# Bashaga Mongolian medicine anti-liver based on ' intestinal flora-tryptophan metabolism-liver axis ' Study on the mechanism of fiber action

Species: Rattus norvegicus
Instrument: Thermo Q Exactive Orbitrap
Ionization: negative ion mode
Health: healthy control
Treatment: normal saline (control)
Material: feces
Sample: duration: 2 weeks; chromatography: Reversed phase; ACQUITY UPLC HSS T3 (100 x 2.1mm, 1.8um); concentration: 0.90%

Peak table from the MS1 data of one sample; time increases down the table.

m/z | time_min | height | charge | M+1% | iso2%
448.8377 | 11.92 | 3.3e4 | - | - | -
903.7062 | 11.92 | 2.1e4 | - | - | -
629.8125 | 11.92 | 1.8e4 | - | - | -
657.8301 | 11.92 | 1.6e4 | - | - | -
532.9255 | 11.95 | 4.6e5 | - | - | -
525.3252 | 11.95 | 1.4e5 | 1 | 40 | -
450.8802 | 11.95 | 8.7e4 | - | - | -
356.9566 | 11.95 | 7.8e4 | - | - | -
240.9018 | 11.95 | 7.0e4 | - | - | -
268.7789 | 11.95 | 6.0e4 | - | - | -
123.9009 | 11.95 | 2.6e4 | - | - | -
193.9294 | 11.95 | 2.0e4 | - | - | -
603.4626 | 11.95 | 1.8e4 | - | - | -
137.0094 | 11.99 | 1.8e5 | - | - | -
250.8916 | 11.99 | 1.5e5 | - | - | -
566.2766 | 11.99 | 1.3e5 | - | - | -
485.2825 | 11.99 | 1.2e5 | - | - | -
159.8858 | 11.99 | 1.2e5 | - | - | -
244.9033 | 11.99 | 8.7e4 | - | - | -
360.7146 | 11.99 | 6.7e4 | - | - | -
211.8821 | 11.99 | 6.1e4 | - | - | -
363.9874 | 11.99 | 5.7e4 | - | - | -
526.9114 | 11.99 | 5.2e4 | - | - | -
232.8806 | 11.99 | 5.0e4 | - | - | -
227.8299 | 11.99 | 5.0e4 | - | - | -
736.2311 | 11.99 | 4.9e4 | - | - | -
223.7978 | 11.99 | 4.6e4 | - | - | -
224.8033 | 11.99 | 4.4e4 | - | - | -
163.9074 | 11.99 | 4.0e4 | - | - | -
467.9206 | 11.99 | 2.6e4 | - | - | -
213.8186 | 11.99 | 2.4e4 | - | - | -
346.9304 | 11.99 | 2.2e4 | - | - | -
790.7900 | 11.99 | 2.0e4 | - | - | -
318.9250 | 11.99 | 1.8e4 | - | - | -
513.8756 | 12.03 | 2.4e4 | - | - | -
162.9390 | 12.03 | 2.3e4 | - | - | -
231.9335 | 12.03 | 2.0e4 | - | - | -
505.2631 | 12.06 | 1.4e5 | - | - | -
353.2002 | 12.06 | 1.1e5 | - | - | -
511.2734 | 12.06 | 7.4e4 | - | - | -
698.9101 | 12.06 | 5.5e4 | - | - | -
158.0350 | 12.06 | 3.9e4 | - | - | -
509.3303 | 12.06 | 2.1e4 | - | - | -
517.2261 | 12.10 | 5.6e4 | - | - | -
743.8125 | 12.10 | 4.4e4 | - | - | -
676.4397 | 12.10 | 4.2e4 | - | - | -
237.0613 | 12.10 | 3.5e4 | - | - | -
188.9032 | 12.13 | 7.7e4 | - | - | -
233.9475 | 12.13 | 6.3e4 | - | - | -
131.0351 | 12.13 | 4.6e4 | - | - | -
402.8954 | 12.13 | 4.5e4 | - | - | -
219.8717 | 12.13 | 2.2e4 | - | - | -
387.9348 | 12.13 | 2.2e4 | - | - | -
241.8989 | 12.17 | 1.3e5 | - | - | -
645.8361 | 12.17 | 1.0e5 | - | - | -
107.9549 | 12.17 | 1.0e5 | - | - | -
724.8183 | 12.17 | 1.0e5 | - | - | -
488.8806 | 12.17 | 8.5e4 | - | - | -
195.9053 | 12.17 | 6.8e4 | - | - | -
672.8046 | 12.17 | 6.4e4 | - | - | -
757.7817 | 12.17 | 6.4e4 | - | - | -
109.9983 | 12.17 | 6.1e4 | - | - | -
362.7144 | 12.17 | 5.6e4 | - | - | -
266.0432 | 12.17 | 4.7e4 | - | - | -
155.0353 | 12.17 | 4.7e4 | - | - | -
191.1070 | 12.17 | 4.6e4 | - | - | -
172.0144 | 12.17 | 4.3e4 | - | - | -
243.7958 | 12.17 | 4.0e4 | - | - | -
149.9859 | 12.17 | 3.6e4 | - | - | -
655.7883 | 12.17 | 2.5e4 | - | - | -
101.9795 | 12.17 | 2.2e4 | - | - | -
493.7684 | 12.17 | 1.6e4 | - | - | -
136.9252 | 12.17 | 1.5e4 | - | - | -
365.9026 | 12.21 | 2.1e5 | - | - | -
196.0257 | 12.21 | 1.2e5 | - | - | -
171.0303 | 12.21 | 7.6e4 | - | - | -
118.0034 | 12.21 | 7.3e4 | - | - | -
367.9183 | 12.21 | 7.2e4 | - | - | -
894.7732 | 12.21 | 5.0e4 | - | - | -
180.8896 | 12.21 | 4.1e4 | - | - | -
246.8953 | 12.24 | 3.3e5 | - | - | -
305.9261 | 12.24 | 6.3e4 | - | - | -
245.8845 | 12.24 | 4.9e4 | - | - | -
117.0193 | 12.24 | 4.6e4 | - | - | -
244.0008 | 12.24 | 4.3e4 | - | - | -
404.9249 | 12.24 | 3.6e4 | - | - | -
138.0186 | 12.24 | 1.9e4 | - | - | -
203.0204 | 12.28 | 1.1e5 | - | - | -
784.2974 | 12.28 | 4.6e4 | - | - | -
230.8809 | 12.28 | 4.6e4 | - | - | -
167.9308 | 12.28 | 2.4e4 | - | - | -
220.9481 | 12.31 | 3.6e5 | - | - | -
911.7639 | 12.31 | 3.1e5 | - | - | -
186.9050 | 12.31 | 1.9e5 | - | - | -
554.8634 | 12.31 | 1.8e5 | - | - | -
199.9011 | 12.31 | 1.4e5 | - | - | -
243.9118 | 12.31 | 1.4e5 | - | - | -
475.8812 | 12.31 | 1.4e5 | - | - | -
996.7409 | 12.31 | 1.3e5 | - | - | -
417.8726 | 12.31 | 1.1e5 | - | - | -
139.9282 | 12.31 | 1.0e5 | - | - | -
390.9037 | 12.31 | 9.4e4 | - | - | -
146.9588 | 12.31 | 9.2e4 | - | - | -
403.9029 | 12.31 | 8.9e4 | - | - | -
146.9707 | 12.31 | 8.8e4 | - | - | -
593.4777 | 12.31 | 7.5e4 | - | - | -
190.9374 | 12.31 | 6.5e4 | - | - | -
842.7589 | 12.31 | 6.4e4 | - | - | -
705.8121 | 12.31 | 5.6e4 | - | - | -
124.9539 | 12.31 | 5.1e4 | - | - | -
162.0128 | 12.31 | 5.0e4 | - | - | -
243.7994 | 12.31 | 4.7e4 | - | - | -
730.8130 | 12.31 | 4.6e4 | - | - | -
148.0143 | 12.31 | 4.5e4 | - | - | -
815.7910 | 12.31 | 2.8e4 | - | - | -
164.0092 | 12.31 | 2.6e4 | - | - | -
245.9084 | 12.31 | 2.5e4 | - | - | -
544.8348 | 12.31 | 1.9e4 | - | - | -
826.7861 | 12.35 | 4.2e5 | - | - | -
249.8916 | 12.35 | 3.2e5 | - | - | -
197.9056 | 12.35 | 3.1e5 | - | - | -
106.0034 | 12.35 | 2.6e5 | - | - | -
226.9088 | 12.35 | 2.5e5 | - | - | -
182.9185 | 12.35 | 2.3e5 | - | - | -
218.9056 | 12.35 | 2.1e5 | - | - | -
247.8987 | 12.35 | 2.1e5 | - | - | -
142.9229 | 12.35 | 1.8e5 | - | - | -
132.0191 | 12.35 | 1.6e5 | - | - | -
121.9983 | 12.35 | 1.4e5 | - | - | -
502.8504 | 12.35 | 1.3e5 | - | - | -
552.8981 | 12.35 | 1.3e5 | - | - | -
560.8587 | 12.35 | 1.2e5 | - | - | -
198.9036 | 12.35 | 1.1e5 | - | - | -
144.0192 | 12.35 | 1.1e5 | - | - | -
121.0031 | 12.35 | 1.1e5 | - | - | -
140.0243 | 12.35 | 1.1e5 | - | - | -
587.8275 | 12.35 | 9.6e4 | - | - | -
228.9042 | 12.35 | 8.6e4 | - | - | -
150.9905 | 12.35 | 8.5e4 | - | - | -
184.9141 | 12.35 | 7.3e4 | - | - | -
535.8579 | 12.35 | 7.3e4 | - | - | -
146.0349 | 12.35 | 6.7e4 | - | - | -
165.9157 | 12.35 | 6.6e4 | - | - | -
143.9210 | 12.35 | 6.3e4 | - | - | -
109.0031 | 12.35 | 5.9e4 | - | - | -
115.8870 | 12.35 | 5.8e4 | - | - | -
207.9140 | 12.35 | 5.5e4 | - | - | -
180.9886 | 12.35 | 5.4e4 | - | - | -
343.9206 | 12.35 | 5.2e4 | - | - | -
151.0138 | 12.35 | 3.2e4 | - | - | -
176.0457 | 12.35 | 3.1e4 | - | - | -
211.0257 | 12.35 | 3.1e4 | - | - | -
322.8940 | 12.35 | 3.0e4 | - | - | -
133.9985 | 12.35 | 2.8e4 | - | - | -
167.0353 | 12.35 | 2.7e4 | - | - | -
174.0011 | 12.35 | 2.5e4 | - | - | -
147.9691 | 12.35 | 2.3e4 | - | - | -
147.0189 | 12.35 | 2.2e4 | - | - | -
146.0098 | 12.35 | 2.1e4 | - | - | -
365.9526 | 12.35 | 1.9e4 | - | - | -
169.0146 | 12.38 | 2.4e5 | - | - | -
327.2905 | 12.38 | 1.5e5 | - | - | -
199.0255 | 12.38 | 1.3e5 | - | - | -
487.8734 | 12.38 | 5.9e4 | - | - | -
114.0085 | 12.38 | 5.1e4 | - | - | -
118.9256 | 12.42 | 1.6e5 | - | - | -
421.2265 | 12.42 | 1.4e5 | - | - | -
243.9122 | 12.42 | 1.3e5 | - | - | -
187.0253 | 12.42 | 8.7e4 | - | - | -
573.8578 | 12.42 | 7.6e4 | - | - | -
107.0238 | 12.42 | 6.8e4 | - | - | -
175.0252 | 12.42 | 6.4e4 | - | - | -
605.4787 | 12.42 | 6.1e4 | - | - | -
194.0102 | 12.42 | 4.3e4 | - | - | -
146.9173 | 12.42 | 2.6e4 | - | - | -
145.9987 | 12.42 | 2.3e4 | - | - | -
131.0702 | 12.42 | 1.6e4 | - | - | -
161.0095 | 12.45 | 4.5e5 | - | - | -
383.1896 | 12.45 | 2.8e5 | - | - | -
141.0196 | 12.45 | 1.6e5 | - | - | -
809.7957 | 12.45 | 7.8e4 | - | - | -
236.9790 | 12.45 | 6.7e4 | - | - | -
397.2265 | 12.45 | 5.9e4 | - | - | -
117.0194 | 12.45 | 5.9e4 | - | - | -
162.0186 | 12.45 | 2.5e4 | - | - | -
158.0349 | 12.45 | 1.9e4 | - | - | -
578.9730 | 12.49 | 1.5e5 | - | - | -
580.9698 | 12.49 | 1.2e5 | - | - | -
197.0098 | 12.49 | 8.2e4 | - | - | -
620.8344 | 12.49 | 5.5e4 | - | - | -
230.9859 | 12.49 | 2.4e4 | - | - | -
237.8392 | 12.53 | 6.4e4 | - | - | -
576.9756 | 12.53 | 6.2e4 | - | - | -
378.1568 | 12.53 | 5.4e4 | - | - | -
572.8513 | 12.53 | 5.2e4 | - | - | -
244.0004 | 12.53 | 2.6e4 | - | - | -
187.9410 | 12.53 | 2.4e4 | - | - | -
189.9345 | 12.53 | 1.9e4 | - | - | -
248.8935 | 12.56 | 3.3e5 | - | - | -
146.9207 | 12.56 | 2.7e5 | - | - | -
249.9195 | 12.56 | 1.6e5 | - | - | -
326.8345 | 12.56 | 1.6e5 | - | - | -
994.6973 | 12.56 | 5.0e4 | - | - | -
155.0353 | 12.56 | 3.2e4 | - | - | -
318.9255 | 12.56 | 3.2e4 | - | - | -
416.9619 | 12.56 | 2.5e4 | - | - | -
162.9128 | 12.60 | 4.5e5 | 1 | 15 | -
165.9340 | 12.60 | 3.9e5 | - | - | -
159.9181 | 12.60 | 2.0e5 | - | - | -
235.8434 | 12.60 | 1.3e5 | - | - | -
303.8837 | 12.60 | 1.2e5 | - | - | -
328.8300 | 12.60 | 9.1e4 | - | - | -
253.7937 | 12.60 | 8.6e4 | - | - | -
582.9463 | 12.60 | 7.0e4 | - | - | -
570.8111 | 12.60 | 6.7e4 | 1 | 52 | -
157.9000 | 12.60 | 6.3e4 | - | - | -
818.7284 | 12.60 | 5.8e4 | - | - | -
598.5162 | 12.60 | 5.2e4 | - | - | -
166.9341 | 12.60 | 5.1e4 | - | - | -
511.3098 | 12.60 | 4.9e4 | - | - | -
187.9147 | 12.60 | 1.9e4 | - | - | -
286.8837 | 12.63 | 1.1e5 | - | - | -
215.9933 | 12.67 | 2.6e4 | - | - | -
822.7002 | 12.70 | 7.1e4 | - | - | -
241.8490 | 12.70 | 4.6e4 | - | - | -
482.8392 | 12.70 | 2.6e4 | - | - | -
261.8388 | 12.74 | 1.8e5 | - | - | -
824.7433 | 12.74 | 1.5e5 | - | - | -
511.2734 | 12.74 | 9.8e4 | - | - | -
327.9376 | 12.74 | 1.9e4 | - | - | -
569.8113 | 12.77 | 4.4e5 | - | - | -
654.7887 | 12.77 | 4.1e5 | 1 | 16 | 6
652.7463 | 12.77 | 1.4e5 | - | - | -
737.7235 | 12.77 | 1.2e5 | - | - | -
237.8170 | 12.77 | 1.0e5 | - | - | -
598.9172 | 12.77 | 8.5e4 | - | - | -
469.8862 | 12.81 | 2.5e5 | - | - | -
423.2575 | 12.81 | 1.4e5 | 1 | 32 | -
909.7205 | 12.81 | 1.2e5 | - | - | -
493.7684 | 12.81 | 8.8e4 | - | - | -
215.8454 | 12.81 | 7.0e4 | - | - | -
266.9848 | 12.81 | 2.2e4 | - | - | -
253.7937 | 12.84 | 1.0e5 | - | - | -
299.7762 | 12.84 | 9.9e4 | - | - | -
255.7909 | 12.84 | 8.2e4 | - | - | -
203.8624 | 12.84 | 2.0e4 | - | - | -
117.9238 | 12.88 | 3.4e5 | - | - | -
637.7987 | 12.88 | 8.5e4 | - | - | -
245.8487 | 12.88 | 5.0e4 | - | - | -
202.9055 | 12.92 | 6.9e4 | - | - | -
